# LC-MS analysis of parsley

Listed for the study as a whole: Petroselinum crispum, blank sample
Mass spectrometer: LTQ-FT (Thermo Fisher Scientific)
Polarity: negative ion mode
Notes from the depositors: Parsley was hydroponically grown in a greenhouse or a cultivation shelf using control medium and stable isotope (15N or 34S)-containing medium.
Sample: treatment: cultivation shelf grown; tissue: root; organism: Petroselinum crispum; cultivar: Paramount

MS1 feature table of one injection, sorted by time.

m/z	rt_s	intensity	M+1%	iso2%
365.0639	1836	2.0e4	-	-
761.2134	1836	1.6e4	-	-
393.1758	1836	1.5e4	-	-
545.1710	1836	1.3e4	-	-
511.1667	1836	1.0e4	-	-
747.0952	1836	8.5e3	-	-
824.3109	1840	4.2e4	-	-
413.1538	1840	3.5e4	-	-
887.3016	1840	3.2e4	-	-
725.2502	1840	2.6e4	-	-
457.1917	1840	1.9e4	20	-
805.2404	1840	1.8e4	-	-
474.1464	1840	1.6e4	-	-
750.2113	1840	9.5e3	-	-
301.0567	1840	9.3e3	-	-
763.2878	1843	8.8e3	-	-
690.9399	1843	6.9e3	-	-
524.2041	1843	6.4e3	-	-
509.1854	1848	3.2e4	-	-
597.2024	1848	2.1e4	-	-
564.1278	1848	1.5e4	-	-
449.1691	1848	1.5e4	-	-
443.1776	1848	9.0e3	-	-
381.1380	1848	6.8e3	-	-
825.3105	1853	1.2e4	-	-
681.2199	1853	1.1e4	-	-
962.2596	1853	1.1e4	-	-
540.1940	1853	7.7e3	-	-
458.1299	1856	3.0e4	-	-
873.2865	1856	2.9e4	-	-
843.1033	1856	1.6e4	-	-
753.2626	1856	1.2e4	-	-
962.2498	1856	1.0e4	-	-
474.0106	1856	9.8e3	-	-
167.0348	1856	7.6e3	-	-
560.3254	1856	7.5e3	-	-
561.1999	1856	7.4e3	-	-
509.1188	1856	6.6e3	-	-
483.7240	1856	6.4e3	-	-
643.1874	1860	3.7e4	30	-
839.3403	1860	3.6e4	34	-
427.1821	1860	2.7e4	-	-
490.1782	1860	1.4e4	-	-
475.0171	1860	1.1e4	-	-
538.1540	1860	9.0e3	-	-
959.6874	1860	7.8e3	-	-
339.1267	1860	7.2e3	-	-
359.0979	1865	8.0e4	16	-
351.1171	1865	3.0e4	-	-
313.0926	1865	2.1e4	-	-
449.1998	1865	2.0e4	-	-
503.1407	1865	1.0e4	-	-
531.1347	1870	5.0e4	22	-
379.1610	1870	3.2e4	-	-
315.0718	1870	1.9e4	-	-
233.1029	1870	8.1e3	-	-
469.1564	1870	7.3e3	-	-
447.1139	1875	7.6e4	21	-
439.1453	1875	3.5e4	-	-
462.1338	1875	3.4e4	18	-
647.2165	1875	1.1e4	-	-
423.1865	1875	9.3e3	-	-
409.0442	1879	2.0e4	-	-
537.1468	1884	3.4e4	-	-
621.1658	1884	1.8e4	-	-
236.0563	1884	1.0e4	-	-
505.1521	1884	9.0e3	-	-
391.1241	1884	6.8e3	-	-
437.1298	1889	3.2e4	-	-
549.1454	1889	3.2e4	-	-
622.1784	1889	1.2e4	-	-
719.1647	1889	1.1e4	-	-
513.2160	1889	6.3e3	-	-
351.1342	1894	1.7e4	-	-
373.1136	1894	6.7e3	-	-
519.1360	1899	4.1e4	28	-
969.2804	1899	9.4e3	-	-
377.1812	1899	7.9e3	-	-
405.0488	1903	1.9e4	-	-
577.1410	1903	1.3e4	-	-
406.1286	1903	1.2e4	-	-
351.1129	1903	1.0e4	-	-
293.1238	1903	9.0e3	-	-
449.1659	1908	3.4e4	-	-
446.1382	1908	3.1e4	-	-
683.1128	1908	2.7e4	-	-
507.1733	1908	2.0e4	-	-
501.2183	1908	1.6e4	-	-
508.1312	1908	1.4e4	-	-
335.1343	1908	6.3e3	-	-
472.1580	1913	3.3e4	-	-
383.1015	1913	2.6e4	13	-
515.0163	1913	2.1e4	22	-
693.2229	1913	1.8e4	-	-
681.2228	1913	1.2e4	34	-
257.0048	1913	8.1e3	-	-
547.1295	1918	4.5e4	26	-
671.1483	1918	3.1e4	-	-
410.1674	1918	1.4e4	-	-
451.1823	1918	1.2e4	-	-
390.1222	1923	1.7e4	-	-
534.1829	1923	6.8e3	-	-
597.2023	1927	1.2e4	-	-
591.1940	1927	7.9e3	-	-
435.0586	1927	7.3e3	-	-
525.2178	1930	2.9e4	31	-
447.1140	1930	1.6e4	-	-
478.2049	1930	8.5e3	-	-
473.1789	1934	1.4e4	-	-
616.1878	1934	8.3e3	-	-
505.1895	1938	9.5e3	-	-
405.1031	1943	1.9e4	-	-
359.0974	1943	1.5e4	-	-
394.1716	1943	1.2e4	-	-
645.2168	1943	1.2e4	-	-
486.1470	1943	6.8e3	-	-
552.1916	1943	6.2e3	-	-
469.1915	1948	3.2e4	22	-
351.1187	1948	2.8e4	-	-
847.3076	1948	1.5e4	-	-
497.1496	1948	9.7e3	-	-
457.1907	1948	9.2e3	-	-
573.1775	1948	8.9e3	-	-
387.0597	1948	7.4e3	-	-
411.1269	1953	1.0e5	-	-
530.1497	1953	1.3e4	-	-
835.2827	1953	1.0e4	-	-
397.1241	1953	9.7e3	-	-
463.1452	1953	6.7e3	-	-
599.1975	1958	4.5e4	23	13
666.2245	1958	1.8e4	35	-
515.0151	1958	1.4e4	-	-
527.0711	1958	1.3e4	-	-
537.1826	1958	1.2e4	-	-
843.1032	1958	1.0e4	-	-
421.1711	1958	9.6e3	-	-
333.1189	1958	7.6e3	-	-
545.1539	1962	6.0e4	-	-
413.1664	1962	3.9e4	-	-
731.2586	1962	3.0e4	-	-
389.1089	1962	9.2e3	-	-
359.1346	1962	7.1e3	-	-
491.1495	1962	6.7e3	-	-
405.1403	1962	6.1e3	-	-
519.1703	1967	4.9e4	-	-
771.1909	1967	4.6e4	43	-
309.1189	1967	2.9e4	-	-
585.2185	1967	2.4e4	-	-
370.0985	1967	2.4e4	-	-
569.2083	1967	2.0e4	-	-
549.1808	1967	1.4e4	-	-
436.1457	1967	8.3e3	-	-
367.1616	1967	7.9e3	-	-
959.6823	1967	7.3e3	-	-
784.1483	1970	6.5e4	36	-
539.1975	1970	4.5e4	23	-
515.2313	1970	7.3e3	-	-
709.2246	1970	6.8e3	-	-
769.2392	1973	1.1e5	38	-
483.1715	1973	9.3e4	22	6
523.2026	1973	5.1e4	27	-
645.2612	1973	2.8e4	24	-
377.1445	1973	9.8e3	-	-
394.1799	1973	7.5e3	-	-
517.1205	1973	7.5e3	-	-
533.1479	1973	6.7e3	-	-
546.1575	1976	1.3e4	-	-
655.2813	1976	7.1e3	-	-
615.2132	1981	8.4e4	27	8
739.2654	1981	7.5e4	34	-
307.1031	1981	7.1e4	11	-
263.1135	1981	6.7e4	11	-
493.1901	1981	4.0e4	-	-
353.1087	1981	1.2e4	-	-
495.2065	1981	1.1e4	-	-
827.2832	1981	9.2e3	-	-
629.2286	1981	6.6e3	-	-
583.2024	1985	6.9e4	29	-
521.1528	1985	2.9e4	-	-
637.1946	1985	1.7e4	-	-
677.1916	1985	1.7e4	-	-
669.2618	1985	1.5e4	-	-
586.2227	1985	8.1e3	-	-
1127.6475	1985	6.2e3	-	-
667.2065	1988	4.1e4	-	-
447.1140	1988	2.2e4	-	-
321.1185	1988	1.3e4	-	-
524.1253	1990	6.9e4	22	-
590.1714	1990	1.9e4	-	-
497.1066	1990	1.8e4	-	-
797.2822	1990	1.6e4	-	-
595.1514	1990	1.5e4	-	-
579.1525	1990	8.7e3	-	-
496.1672	1990	7.8e3	-	-
353.0510	1993	3.6e4	-	-
315.0716	1993	1.7e4	-	-
713.2292	1993	1.2e4	-	-
577.2165	1993	8.3e3	-	-
409.1504	1993	7.6e3	-	-
455.1552	1993	6.6e3	-	-
557.1716	1996	4.5e4	23	-
494.1520	1996	4.0e4	-	-
560.1991	1996	1.4e4	-	-
668.2119	1996	1.2e4	-	-
565.1769	1996	1.1e4	-	-
467.1325	1996	9.9e3	-	-
561.1998	1996	9.4e3	-	-
361.1500	2000	6.6e4	19	-
345.1188	2000	3.8e4	19	-
359.0979	2000	1.9e4	-	-
587.1249	2000	1.8e4	-	-
535.1662	2000	1.3e4	-	-
403.0891	2000	8.8e3	-	-
519.2145	2000	7.4e3	-	-
329.0874	2003	3.4e4	-	-
375.0928	2003	2.7e4	-	-
607.1839	2003	7.8e3	-	-
585.2175	2008	4.4e4	-	-
384.1041	2008	1.8e4	-	-
339.0751	2008	1.6e4	-	-
323.1345	2013	2.0e4	-	-
290.1431	2013	1.8e4	-	-
605.1719	2013	1.5e4	-	-
417.1041	2013	1.4e4	-	-
513.2141	2013	1.3e4	-	-
307.1216	2013	1.3e4	-	-
467.0492	2017	8.6e4	17	-
389.1088	2017	5.7e4	15	-
611.2579	2017	1.7e4	-	-
547.1622	2017	1.6e4	-	-
450.0896	2017	1.3e4	-	-
395.1911	2017	9.6e3	-	-
561.1920	2017	6.6e3	-	-
387.0937	2021	9.0e4	20	-
599.0919	2021	8.9e4	26	9
449.1659	2021	6.6e4	21	-
343.1030	2021	5.6e4	-	-
203.0825	2021	3.6e4	-	-
249.0878	2021	3.3e4	-	-
775.1905	2021	2.6e4	-	-
433.0982	2021	2.2e4	-	-
405.1761	2021	1.5e4	-	-
710.1718	2021	9.5e3	-	-
489.1926	2021	8.6e3	-	-
428.1211	2021	7.6e3	-	-
515.1046	2025	3.0e4	-	-
359.1335	2025	1.3e4	-	-
487.1456	2025	1.3e4	-	-
593.1667	2025	1.2e4	-	-
533.1536	2025	1.2e4	-	-
829.2139	2029	7.9e4	-	-
612.1653	2029	3.1e4	-	-
507.2079	2029	1.6e4	-	-
391.1621	2029	7.0e3	-	-
457.1332	2033	3.4e4	-	-
797.2636	2033	1.9e4	-	-
627.2079	2033	1.3e4	-	-
612.6503	2033	1.1e4	-	-
1122.3628	2033	1.1e4	-	-
873.2479	2033	1.1e4	-	-
518.0961	2033	7.7e3	-	-
525.2185	2037	2.6e4	-	-
1057.3076	2037	1.8e4	-	-
351.1187	2037	1.8e4	-	-
894.2887	2037	1.2e4	-	-
833.2354	2040	8.3e4	40	12
679.2083	2040	5.0e4	36	-
777.2467	2040	1.5e4	-	-
959.6931	2040	1.2e4	-	-
968.2795	2040	7.4e3	-	-
411.1323	2040	7.2e3	-	-
934.2468	2042	1.0e5	-	-
475.1452	2042	8.2e4	21	-
889.3357	2042	4.2e4	59	-
782.2693	2042	2.6e4	-	-
802.1996	2042	1.9e4	-	-
437.2036	2042	1.6e4	-	-
770.3235	2042	1.4e4	-	-
747.1004	2042	1.3e4	-	-
895.3100	2042	1.1e4	-	-
561.2040	2042	1.1e4	-	-
675.7604	2042	8.5e3	-	-
518.8394	2042	7.0e3	-	-
503.1409	2045	1.1e5	24	-
903.2749	2045	6.7e4	-	-
843.1028	2045	2.0e4	-	-
523.1742	2045	1.8e4	-	-
519.2151	2045	1.8e4	-	-
285.0616	2045	1.6e4	-	-
562.0761	2045	1.6e4	-	-
560.3264	2045	9.6e3	-	-
613.1761	2048	9.3e4	40	-
508.1300	2048	3.3e4	-	-
1013.3099	2048	3.0e4	-	-
513.2188	2048	2.3e4	-	-
579.1554	2048	2.2e4	-	-
977.2733	2048	2.0e4	56	-
574.1770	2048	1.8e4	-	-
881.3184	2048	1.7e4	-	-
562.9560	2048	1.7e4	-	-
517.7216	2048	1.4e4	-	-
516.9781	2048	1.4e4	-	-
577.2120	2048	1.3e4	-	-
437.1449	2048	9.8e3	-	-
531.1351	2052	5.2e4	26	-
863.2811	2052	4.8e4	41	-
648.2153	2052	3.9e4	-	-
435.1866	2052	1.8e4	-	-
529.0956	2052	1.6e4	-	-
964.8386	2052	1.5e4	-	-
745.2106	2052	1.5e4	-	-
545.0586	2052	1.2e4	-	-
1124.1238	2052	1.2e4	-	-
496.2049	2056	1.7e4	-	-
541.2112	2056	7.3e3	-	-
393.1764	2060	9.9e4	-	-
582.1683	2060	3.1e4	-	-
1039.3038	2060	2.7e4	-	-
697.2154	2060	1.7e4	-	-
357.1182	2060	1.3e4	-	-
555.1474	2060	1.0e4	-	-
657.2206	2060	6.1e3	-	-
463.1455	2065	9.6e4	17	-
695.2390	2065	6.4e4	32	-
480.1345	2065	2.0e4	-	-
743.2007	2065	1.5e4	-	-
609.2044	2065	1.1e4	-	-
472.1748	2065	8.0e3	-	-
232.0825	2065	7.9e3	-	-
487.1457	2065	7.2e3	-	-
525.2186	2068	3.5e4	19	-
697.0930	2068	1.6e4	-	-
329.0877	2068	1.4e4	-	-
677.1897	2068	1.4e4	-	-
505.1907	2068	1.1e4	-	-
701.2880	2071	1.1e4	-	-
190.0543	2071	8.6e3	-	-
677.2863	2075	3.1e4	24	-
532.1714	2075	1.3e4	-	-
401.1082	2075	1.2e4	-	-
607.1863	2075	8.8e3	-	-
534.1276	2078	4.7e4	-	-
525.1610	2078	4.6e4	24	-
502.1558	2078	3.3e4	-	-
715.2407	2078	1.9e4	-	-
459.1477	2078	1.5e4	-	-
825.2379	2078	1.1e4	-	-
234.0440	2078	1.1e4	-	-
483.2061	2078	9.2e3	-	-
453.1607	2078	8.4e3	-	-
362.0724	2082	3.7e4	-	-
493.1912	2082	3.2e4	-	-
537.1967	2082	2.2e4	-	-
481.1899	2082	2.1e4	-	-
837.2837	2082	1.9e4	-	-
597.0769	2082	1.5e4	-	-
584.2083	2082	1.1e4	-	-
300.0049	2082	9.1e3	-	-
391.1614	2082	7.6e3	-	-
307.1396	2082	6.8e3	-	-
405.0494	2086	5.8e4	-	-
387.1295	2086	1.9e4	-	-
585.1766	2086	1.5e4	-	-
285.0974	2086	1.2e4	-	-
331.1032	2086	9.0e3	-	-
335.0525	2086	6.1e3	-	-
517.1555	2089	7.2e4	24	-
1027.2926	2089	3.4e4	-	-
417.1753	2089	9.6e3	-	-
633.2034	2089	9.0e3	-	-
835.2126	2093	1.0e5	-	-
345.0824	2093	4.1e4	-	-
741.2428	2093	2.9e4	-	-
847.2893	2093	2.8e4	57	-
652.1544	2093	2.8e4	-	-
489.1606	2093	2.7e4	-	-
649.2455	2093	1.8e4	-	-
817.2401	2093	1.5e4	-	-
421.0446	2093	1.4e4	-	-
428.1193	2093	1.4e4	-	-
535.1312	2093	1.3e4	-	-
433.0975	2093	1.0e4	-	-
677.0259	2093	9.8e3	-	-
471.2073	2093	9.4e3	-	-
389.1459	2093	8.9e3	-	-
891.2393	2093	8.7e3	-	-
695.2483	2093	7.0e3	-	-
583.2034	2096	4.0e4	-	-
429.1401	2096	3.7e4	-	-
965.3039	2096	2.8e4	-	-
547.2021	2096	1.7e4	-	-
581.2072	2096	1.5e4	-	-
541.2126	2096	1.1e4	-	-
610.5708	2096	8.1e3	-	-
536.1273	2096	6.4e3	-	-
395.1684	2099	4.0e4	-	-
473.1298	2099	2.6e4	15	-
433.1714	2099	2.4e4	-	-
577.1380	2099	2.3e4	-	-
423.0962	2099	2.0e4	-	-
